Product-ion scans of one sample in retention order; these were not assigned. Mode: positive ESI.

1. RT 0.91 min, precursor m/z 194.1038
176.9753 : 10 | 160.8937 : 9 | 146.0481 : 7 | 136.9390 : 11 | 136.0302 : 16 | 135.0285 : 100 | 133.9673 : 7 | 128.9211 : 7 | 125.9570 : 6 | 107.0308 : 65 | 102.9126 : 6 | 87.9047 : 7 | 84.9385 : 9 | 83.9219 : 7

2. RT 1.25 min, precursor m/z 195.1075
174.9671 : 8 | 168.9774 : 8 | 156.9492 : 8 | 154.0597 : 20 | 140.9013 : 8 | 136.0315 : 22 | 135.0285 : 100 | 128.9182 : 8 | 124.0928 : 7 | 107.0312 : 76 | 102.9278 : 7 | 98.0429 : 16 | 80.9271 : 8 | 77.0184 : 10

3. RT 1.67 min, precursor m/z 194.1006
170.9542 : 9 | 164.9140 : 6 | 154.9295 : 6 | 152.9948 : 5 | 135.0276 : 100 | 134.9287 : 6 | 133.9408 : 7 | 126.9560 : 6 | 123.9519 : 5 | 118.8994 : 5 | 107.0309 : 75 | 104.0250 : 5 | 94.9905 : 5 | 77.0176 : 12

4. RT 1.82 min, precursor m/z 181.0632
156.9560 : 12 | 135.0753 : 12 | 131.9555 : 10 | 123.0729 : 13 | 121.0447 : 12 | 118.9228 : 15 | 118.0503 : 10 | 114.9558 : 12 | 113.9475 : 45 | 105.9286 : 15 | 100.9134 : 19 | 99.9295 : 11 | 97.9494 : 100 | 90.9292 : 10

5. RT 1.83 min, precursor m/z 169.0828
169.0815 : 8 | 141.9609 : 7 | 122.9530 : 9 | 110.9843 : 7 | 106.0077 : 9 | 102.9509 : 7 | 88.9332 : 11 | 85.9424 : 9 | 84.9396 : 100 | 84.8701 : 11 | 82.9147 : 9 | 80.9950 : 6 | 80.9266 : 7 | 80.0378 : 9

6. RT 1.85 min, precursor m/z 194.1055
194.1032 : 12 | 180.0870 : 6 | 172.9370 : 8 | 167.9451 : 10 | 158.9543 : 6 | 157.9714 : 13 | 152.9784 : 9 | 150.0601 : 7 | 136.9199 : 10 | 135.0274 : 100 | 118.9280 : 13 | 107.0296 : 54 | 98.0420 : 6 | 82.9128 : 5

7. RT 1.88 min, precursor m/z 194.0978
177.1395 : 7 | 172.9384 : 14 | 162.8837 : 6 | 137.0329 : 7 | 135.0284 : 100 | 133.0535 : 6 | 129.9356 : 8 | 121.0477 : 6 | 118.9703 : 6 | 113.9483 : 9 | 107.9385 : 7 | 107.0311 : 38 | 98.0319 : 9 | 95.0443 : 7

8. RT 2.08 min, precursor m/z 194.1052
174.1370 : 8 | 149.9626 : 13 | 148.0572 : 13 | 136.9161 : 9 | 135.0284 : 100 | 132.8897 : 9 | 129.0517 : 9 | 124.0983 : 8 | 118.9253 : 9 | 116.9168 : 9 | 114.9304 : 9 | 108.0320 : 10 | 107.0301 : 59 | 75.9354 : 11

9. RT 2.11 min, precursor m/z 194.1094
182.9122 : 11 | 168.9080 : 14 | 153.0527 : 10 | 136.0313 : 32 | 135.0291 : 100 | 128.9407 : 8 | 111.0211 : 8 | 108.0362 : 9 | 107.0310 : 63 | 106.0573 : 10 | 99.0429 : 8 | 95.0426 : 9 | 91.0309 : 9 | 84.9403 : 9

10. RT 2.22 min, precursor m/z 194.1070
183.8967 : 7 | 160.8975 : 8 | 136.0335 : 11 | 135.0284 : 100 | 134.9287 : 7 | 134.0677 : 8 | 133.0475 : 6 | 131.9128 : 7 | 128.9240 : 8 | 113.9249 : 10 | 110.0511 : 8 | 107.0316 : 44 | 84.9391 : 8 | 79.0329 : 8

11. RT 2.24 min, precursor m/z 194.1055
180.8962 : 4 | 136.0302 : 11 | 135.0280 : 100 | 134.9255 : 6 | 118.9379 : 6 | 111.9183 : 5 | 109.9778 : 4 | 109.0262 : 6 | 108.0300 : 6 | 107.0309 : 81 | 79.0321 : 8 | 78.1119 : 5

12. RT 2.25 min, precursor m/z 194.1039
194.1047 : 9 | 136.0331 : 15 | 135.0282 : 100 | 107.0301 : 53

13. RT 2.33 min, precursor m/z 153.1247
153.1254 : 100 | 146.9845 : 7 | 127.0668 : 9 | 125.0891 : 10 | 116.9125 : 10 | 113.0249 : 7 | 110.9540 : 8 | 98.0418 : 10 | 96.0614 : 6 | 85.0196 : 8 | 84.9405 : 17 | 84.9202 : 8 | 82.0454 : 9

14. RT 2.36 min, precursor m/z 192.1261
192.1250 : 12 | 178.9017 : 10 | 168.9138 : 7 | 158.9088 : 9 | 149.0905 : 7 | 144.9454 : 8 | 140.9419 : 10 | 135.0262 : 100 | 116.9501 : 9 | 108.0627 : 8 | 108.0301 : 7 | 107.0301 : 90 | 105.0511 : 18 | 103.0353 : 7

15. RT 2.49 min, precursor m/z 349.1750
349.1757 : 100 | 281.9423 : 11 | 274.8936 : 10 | 267.0143 : 7 | 245.9375 : 8 | 197.0336 : 7 | 184.9607 : 7 | 183.0702 : 7 | 181.1576 : 7 | 179.0376 : 8 | 134.9849 : 8 | 123.0609 : 8 | 87.0771 : 9 | 84.0608 : 9

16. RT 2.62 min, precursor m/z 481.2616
481.2577 : 100 | 366.9380 : 7 | 345.0139 : 6 | 331.1810 : 6 | 312.8389 : 6 | 288.9870 : 5 | 283.0254 : 8 | 209.9130 : 6 | 174.9202 : 8 | 160.9055 : 5 | 142.9955 : 6 | 135.0775 : 6 | 129.0853 : 12 | 86.0758 : 12

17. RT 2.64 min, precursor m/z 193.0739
175.9442 : 7 | 168.9111 : 6 | 149.0448 : 6 | 137.0324 : 11 | 135.0273 : 100 | 134.9296 : 6 | 133.9067 : 6 | 123.9993 : 8 | 121.0703 : 7 | 117.9236 : 7 | 108.0350 : 10 | 107.0313 : 36 | 90.9283 : 7 | 84.9379 : 8

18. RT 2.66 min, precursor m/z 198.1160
178.9025 : 6 | 176.9684 : 21 | 174.9637 : 10 | 155.8679 : 6 | 154.0573 : 8 | 153.9307 : 6 | 152.0923 : 7 | 150.9401 : 6 | 125.0531 : 6 | 99.0457 : 7 | 97.0474 : 6 | 91.0345 : 100 | 83.9539 : 5 | 78.9775 : 6

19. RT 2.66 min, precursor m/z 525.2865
525.2925 : 100 | 502.7355 : 8 | 445.8081 : 8 | 411.7765 : 8 | 382.7916 : 10 | 317.1658 : 9 | 309.9023 : 9 | 272.9343 : 11 | 223.1469 : 9 | 217.0937 : 9 | 171.0636 : 8 | 110.0563 : 11 | 108.9165 : 8 | 101.0571 : 8

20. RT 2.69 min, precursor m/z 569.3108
569.3130 : 100 | 554.3029 : 11 | 473.3633 : 12 | 455.0094 : 13 | 450.5064 : 11 | 404.0862 : 14 | 403.8571 : 11 | 372.9500 : 15 | 299.6902 : 16 | 294.9293 : 11 | 292.1203 : 11 | 115.0687 : 14 | 90.9584 : 11 | 84.9399 : 11

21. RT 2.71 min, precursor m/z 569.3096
569.3142 : 100 | 470.4143 : 9 | 452.4379 : 12 | 421.7030 : 11 | 416.8764 : 9 | 387.0031 : 10 | 380.9278 : 12 | 329.9417 : 18 | 256.0663 : 12 | 225.0943 : 11 | 212.1235 : 10 | 159.0639 : 10 | 96.0263 : 9 | 86.0385 : 10

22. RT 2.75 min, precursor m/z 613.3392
613.3401 : 100 | 525.2220 : 9 | 514.7434 : 9 | 486.1141 : 10 | 440.1810 : 10 | 423.9120 : 10 | 378.8477 : 9 | 286.0201 : 11 | 253.9000 : 12 | 237.1110 : 11 | 229.1145 : 11 | 184.0971 : 12 | 166.0870 : 12 | 129.0869 : 17

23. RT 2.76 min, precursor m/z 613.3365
603.1695 : 80 | 594.2805 : 74 | 469.9799 : 69 | 434.9049 : 63 | 416.4183 : 100 | 404.6875 : 88 | 356.8736 : 72 | 262.1559 : 68 | 162.9050 : 63 | 141.0856 : 72 | 129.0819 : 66 | 120.0673 : 85 | 101.0544 : 78 | 98.0762 : 89

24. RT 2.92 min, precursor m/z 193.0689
174.9061 : 6 | 168.9144 : 15 | 154.9530 : 5 | 149.9958 : 6 | 149.9425 : 9 | 137.0323 : 5 | 136.0343 : 9 | 135.0282 : 100 | 133.0527 : 7 | 107.0311 : 63 | 104.9824 : 6 | 83.0403 : 6 | 76.9066 : 6 | 75.0059 : 7

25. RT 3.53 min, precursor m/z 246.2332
246.2323 : 100 | 228.2221 : 29 | 208.8983 : 3 | 202.1986 : 3 | 184.1985 : 3 | 148.9539 : 4 | 145.0490 : 3 | 106.0695 : 5 | 103.0743 : 3 | 102.0704 : 10 | 98.9665 : 5 | 95.0673 : 4 | 88.0569 : 24 | 85.0810 : 4

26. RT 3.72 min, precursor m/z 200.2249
200.2236 : 100 | 176.9644 : 14 | 174.8793 : 11 | 168.9543 : 10 | 167.0588 : 11 | 158.9529 : 17 | 143.9966 : 12 | 140.9412 : 15 | 138.1000 : 14 | 116.1238 : 24 | 97.0577 : 10 | 91.0347 : 15 | 89.9196 : 10 | 79.9664 : 9

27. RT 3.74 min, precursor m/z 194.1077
194.1047 : 19 | 182.9436 : 7 | 172.9433 : 6 | 153.9388 : 5 | 148.0051 : 7 | 140.9337 : 11 | 137.0300 : 5 | 136.0290 : 5 | 135.0269 : 100 | 108.0324 : 5 | 107.0303 : 42 | 105.0261 : 6 | 102.9297 : 6 | 76.9076 : 5

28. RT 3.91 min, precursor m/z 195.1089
158.9991 : 6 | 158.9127 : 7 | 155.0540 : 8 | 135.0274 : 100 | 131.9855 : 7 | 129.0046 : 6 | 109.0096 : 9 | 107.0312 : 55 | 100.0568 : 12 | 82.9597 : 7 | 79.0347 : 4

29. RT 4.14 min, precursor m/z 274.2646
274.2634 : 100 | 266.8758 : 6 | 257.2588 : 13 | 256.2525 : 31 | 237.0435 : 5 | 230.8834 : 6 | 230.2354 : 8 | 228.9508 : 6 | 213.9972 : 6 | 152.9358 : 6 | 106.0674 : 18 | 102.0729 : 14 | 88.0558 : 20 | 84.9394 : 15

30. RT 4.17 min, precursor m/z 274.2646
274.2646 : 100 | 257.2546 : 3 | 256.2537 : 17 | 230.2358 : 3 | 212.2254 : 2 | 107.0722 : 1 | 106.0680 : 12 | 102.0725 : 4 | 88.0559 : 17

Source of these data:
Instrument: maXis
This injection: run type: blank; method: polar C18 reverse phase, positive ESI, maXis Q-ToF
Dataset: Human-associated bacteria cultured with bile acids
